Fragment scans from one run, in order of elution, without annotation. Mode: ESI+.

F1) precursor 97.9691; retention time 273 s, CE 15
mz,intensity
66.0349,100

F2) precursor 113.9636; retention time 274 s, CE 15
mz,intensity
55.1750,100
77.8768,84
79.2763,65

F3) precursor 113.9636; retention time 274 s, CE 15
mz,intensity
58.4955,26
58.7488,100

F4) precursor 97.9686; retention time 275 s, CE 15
mz,intensity
57.0590,67
57.3508,55
65.5969,67
72.5746,42
81.8039,58
91.9856,100

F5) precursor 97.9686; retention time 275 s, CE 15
mz,intensity
87.9742,100

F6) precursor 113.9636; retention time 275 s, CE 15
mz,intensity
73.0773,49
78.2421,100
84.0000,47
84.0428,86

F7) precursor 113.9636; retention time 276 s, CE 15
mz,intensity
102.7784,94
113.9628,100

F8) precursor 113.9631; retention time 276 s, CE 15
mz,intensity
66.9665,72
71.3924,79
78.3994,100
97.5499,52
102.5665,68

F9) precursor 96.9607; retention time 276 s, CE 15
mz,intensity
73.6107,100

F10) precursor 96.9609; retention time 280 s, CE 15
mz,intensity
50.6479,54
53.0788,36
71.5912,36
72.8466,100
85.6251,61
94.7092,32

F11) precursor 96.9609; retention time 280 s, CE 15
mz,intensity
66.7986,46
79.1789,100

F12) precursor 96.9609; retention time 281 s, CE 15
mz,intensity
60.9775,100

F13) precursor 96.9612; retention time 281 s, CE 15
mz,intensity
89.1656,100

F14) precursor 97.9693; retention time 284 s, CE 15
mz,intensity
70.5535,100

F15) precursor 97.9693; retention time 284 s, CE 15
mz,intensity
70.7718,100

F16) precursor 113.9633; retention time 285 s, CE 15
mz,intensity
55.4119,77
64.2818,52
100.3324,100
109.2760,17

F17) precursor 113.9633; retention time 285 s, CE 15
mz,intensity
79.0335,100

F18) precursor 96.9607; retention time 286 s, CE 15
mz,intensity
85.7319,86
92.5553,95
93.7323,100

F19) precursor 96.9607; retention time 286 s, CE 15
mz,intensity
52.6251,100

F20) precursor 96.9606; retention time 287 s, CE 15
mz,intensity
54.9473,100
60.6749,49
89.9487,38
94.8977,100

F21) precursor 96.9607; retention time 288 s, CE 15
mz,intensity
50.2585,45
76.7000,55
77.8460,100
91.9821,79

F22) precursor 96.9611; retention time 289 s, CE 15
mz,intensity
53.0133,57
54.5841,100
59.8875,47
67.7018,60
88.5344,67

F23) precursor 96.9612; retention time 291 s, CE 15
mz,intensity
55.7735,100
58.7925,61
75.0721,45

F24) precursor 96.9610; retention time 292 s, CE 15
mz,intensity
55.5091,100
70.1241,82

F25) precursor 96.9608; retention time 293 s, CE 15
mz,intensity
52.6061,49
64.1722,26
75.0992,35
84.2473,100

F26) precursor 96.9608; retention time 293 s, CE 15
mz,intensity
64.8841,100
69.8017,65
73.2381,45

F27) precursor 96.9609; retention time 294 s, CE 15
mz,intensity
53.9928,100
67.3435,96
84.2621,62

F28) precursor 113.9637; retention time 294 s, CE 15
mz,intensity
54.6515,37
61.8750,77
64.5495,100
91.7014,37
104.5959,37
105.0996,63
108.3102,26

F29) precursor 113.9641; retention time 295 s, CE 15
mz,intensity
57.2932,23
58.6215,45
59.4195,47
63.5993,34
81.4035,100

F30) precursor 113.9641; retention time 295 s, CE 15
mz,intensity
110.9797,100

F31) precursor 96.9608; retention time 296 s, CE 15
mz,intensity
69.0034,69
69.9618,23
84.9025,47
87.8962,100

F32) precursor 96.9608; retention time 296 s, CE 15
mz,intensity
53.3602,100

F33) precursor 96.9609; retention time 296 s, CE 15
mz,intensity
51.5029,34
65.3083,40
70.3904,100
83.2584,66
96.9589,32

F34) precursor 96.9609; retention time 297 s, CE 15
mz,intensity
95.6716,100

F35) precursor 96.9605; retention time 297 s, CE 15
mz,intensity
51.3926,81
52.4525,69
60.3035,79
63.5982,52
74.3087,55
88.2046,100

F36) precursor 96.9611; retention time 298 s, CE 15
mz,intensity
51.3252,50
60.6551,75
66.6311,29
74.6457,100
88.1751,33

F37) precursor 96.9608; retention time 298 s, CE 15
mz,intensity
51.2517,65
52.8851,65
81.9944,44
83.5993,100
84.5606,67

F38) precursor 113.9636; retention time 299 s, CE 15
mz,intensity
61.2339,64
70.1825,86
94.3941,100
104.1053,86

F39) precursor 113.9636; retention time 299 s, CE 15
mz,intensity
64.3456,100

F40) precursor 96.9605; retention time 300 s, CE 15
mz,intensity
57.5256,76
60.5412,100
94.0708,52
94.2687,66

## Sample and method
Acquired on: Waters SYNAPT G2-S
